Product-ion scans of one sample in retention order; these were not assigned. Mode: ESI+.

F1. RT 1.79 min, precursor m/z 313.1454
mz_values = [91.077, 109.104, 125.098, 139.060, 149.052, 181.089, 195.051, 205.107, 213.127, 221.146, 229.224, 253.260, 257.285, 265.278, 268.287, 271.334, 277.311, 294.348, 295.252, 304.882]
intensity_values = [30, 4, 11, 3, 34, 6, 3, 100, 18, 15, 27, 68, 48, 12, 10, 57, 10, 9, 45, 14]

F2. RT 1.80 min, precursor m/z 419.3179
mz_values = [71.104, 85.075, 109.049, 137.131, 149.152, 265.315, 275.234, 278.712, 293.260, 303.031, 330.021, 331.354, 332.398, 334.030, 335.158, 336.854, 338.303, 345.306, 359.101, 361.076, 373.376]
intensity_values = [6, 24, 5, 10, 100, 79, 91, 23, 67, 28, 13, 7, 12, 4, 39, 4, 4, 48, 29, 9, 6]

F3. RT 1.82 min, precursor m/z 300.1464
mz_values = [83.093, 108.005, 129.073, 151.026, 182.057, 198.186, 209.192, 225.225, 227.269, 258.932, 268.301, 269.289, 281.297, 283.253]
intensity_values = [13, 12, 12, 9, 2, 17, 9, 21, 27, 8, 96, 18, 14, 100]

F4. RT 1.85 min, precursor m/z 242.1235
mz_values = [97.132, 112.029, 154.047, 207.115, 214.194, 224.188, 225.147]
intensity_values = [12, 21, 17, 5, 47, 78, 100]

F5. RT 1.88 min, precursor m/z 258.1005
mz_values = [122.928, 128.105, 160.172, 173.888, 175.124, 185.883, 250.957, 258.097]
intensity_values = [2, 2, 2, 2, 2, 2, 2, 100]

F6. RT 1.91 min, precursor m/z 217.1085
mz_values = [85.078, 111.132, 125.056, 155.043, 157.926, 173.217, 199.081]
intensity_values = [5, 19, 4, 82, 20, 71, 100]

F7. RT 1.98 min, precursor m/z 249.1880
mz_values = [100.941, 104.905, 118.113, 123.947, 165.109, 173.201, 174.087, 176.099, 207.109]
intensity_values = [4, 9, 11, 2, 3, 4, 9, 100, 6]

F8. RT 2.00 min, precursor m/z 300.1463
mz_values = [99.111, 187.108, 210.204, 232.172, 241.220, 242.124, 247.150, 254.234, 258.204, 258.946, 268.222, 271.177, 281.229, 282.352, 283.264]
intensity_values = [19, 27, 10, 27, 8, 32, 4, 12, 7, 26, 40, 14, 35, 66, 100]

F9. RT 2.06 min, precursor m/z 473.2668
mz_values = [144.913, 177.165, 191.114, 246.249, 321.392, 337.044, 349.181, 357.376, 368.042, 388.104, 390.884, 413.110, 415.765, 421.799, 442.151, 451.031, 452.669, 454.856, 455.942]
intensity_values = [11, 23, 6, 6, 23, 8, 24, 45, 37, 13, 25, 67, 20, 5, 4, 8, 100, 63, 32]

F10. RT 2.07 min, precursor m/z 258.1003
mz_values = [101.094, 128.857, 135.052, 170.210, 187.213, 218.764, 224.217, 258.097]
intensity_values = [2, 2, 2, 2, 2, 2, 2, 100]

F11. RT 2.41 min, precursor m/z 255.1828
mz_values = [89.087, 123.089, 129.028, 147.115, 155.169, 175.128, 177.103, 195.240, 219.277, 228.260, 237.226, 238.188]
intensity_values = [2, 3, 3, 7, 66, 2, 2, 62, 14, 12, 100, 4]

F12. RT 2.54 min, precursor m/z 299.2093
mz_values = [136.131, 155.099, 184.149, 198.112, 199.244, 210.134, 256.211, 267.217, 281.211]
intensity_values = [4, 15, 3, 100, 3, 5, 13, 9, 7]

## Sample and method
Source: Homo sapiens
Acquired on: LTQ Orbitrap Velos
Study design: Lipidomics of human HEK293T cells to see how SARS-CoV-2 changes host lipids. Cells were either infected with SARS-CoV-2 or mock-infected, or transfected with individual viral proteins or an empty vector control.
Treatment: viral protein NSP5 plasmid
Strain: HEK293T
Time: 48 h
Material: cells
Project: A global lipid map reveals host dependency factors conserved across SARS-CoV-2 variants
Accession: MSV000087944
